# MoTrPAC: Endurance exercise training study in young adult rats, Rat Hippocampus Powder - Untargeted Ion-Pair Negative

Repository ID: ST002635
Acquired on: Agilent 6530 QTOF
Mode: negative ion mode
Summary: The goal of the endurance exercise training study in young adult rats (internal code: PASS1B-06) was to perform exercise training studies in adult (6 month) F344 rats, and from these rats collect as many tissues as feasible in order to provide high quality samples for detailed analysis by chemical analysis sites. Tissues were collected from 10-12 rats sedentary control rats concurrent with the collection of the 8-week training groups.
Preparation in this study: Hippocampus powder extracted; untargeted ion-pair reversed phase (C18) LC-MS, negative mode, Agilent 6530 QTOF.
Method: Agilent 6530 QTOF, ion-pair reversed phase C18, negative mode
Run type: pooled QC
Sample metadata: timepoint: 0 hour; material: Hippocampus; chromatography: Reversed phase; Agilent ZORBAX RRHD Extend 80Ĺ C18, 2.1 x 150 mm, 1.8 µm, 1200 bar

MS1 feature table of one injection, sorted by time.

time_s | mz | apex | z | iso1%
928 | 677.456 | 2.1e3 | 1 | 63
928 | 497.187 | 1.7e3 | - | -
928 | 491.239 | 1.5e3 | - | -
928 | 439.275 | 1.4e3 | - | -
928 | 570.334 | 1.3e3 | - | -
928 | 655.473 | 1.2e3 | - | -
928 | 907.541 | 1.1e3 | - | -
928 | 633.354 | 1.0e3 | - | -
928 | 688.420 | 9.1e2 | - | -
928 | 579.190 | 8.5e2 | - | -
929 | 939.230 | 2.3e3 | 1 | 39
929 | 681.323 | 1.9e3 | 1 | 54
929 | 984.151 | 1.1e3 | - | -
929 | 651.080 | 9.5e2 | - | -
929 | 1179.628 | 6.8e2 | 1 | 81
930 | 640.344 | 1.6e3 | - | -
930 | 1109.185 | 1.4e3 | - | -
930 | 1194.162 | 1.2e3 | - | -
930 | 788.613 | 1.1e3 | 1 | 48
930 | 505.174 | 1.0e3 | - | -
930 | 491.327 | 7.7e2 | - | -
931 | 231.944 | 2.0e3 | - | -
931 | 1024.207 | 1.4e3 | - | -
931 | 545.283 | 1.3e3 | - | -
931 | 528.325 | 7.0e2 | - | -
932 | 691.216 | 2.4e3 | - | -
932 | 776.195 | 2.3e3 | - | -
932 | 861.172 | 2.1e3 | - | -
932 | 1031.129 | 1.6e3 | - | -
932 | 580.441 | 1.5e3 | - | -
932 | 527.330 | 1.2e3 | - | -
932 | 402.296 | 1.0e3 | - | -
932 | 529.432 | 9.2e2 | - | -
932 | 526.459 | 9.0e2 | - | -
932 | 615.381 | 8.1e2 | - | -
932 | 729.591 | 7.5e2 | - | -
932 | 747.455 | 7.2e2 | - | -
933 | 653.453 | 1.8e3 | - | -
933 | 946.149 | 1.7e3 | 1 | 39
933 | 579.441 | 1.5e3 | - | -
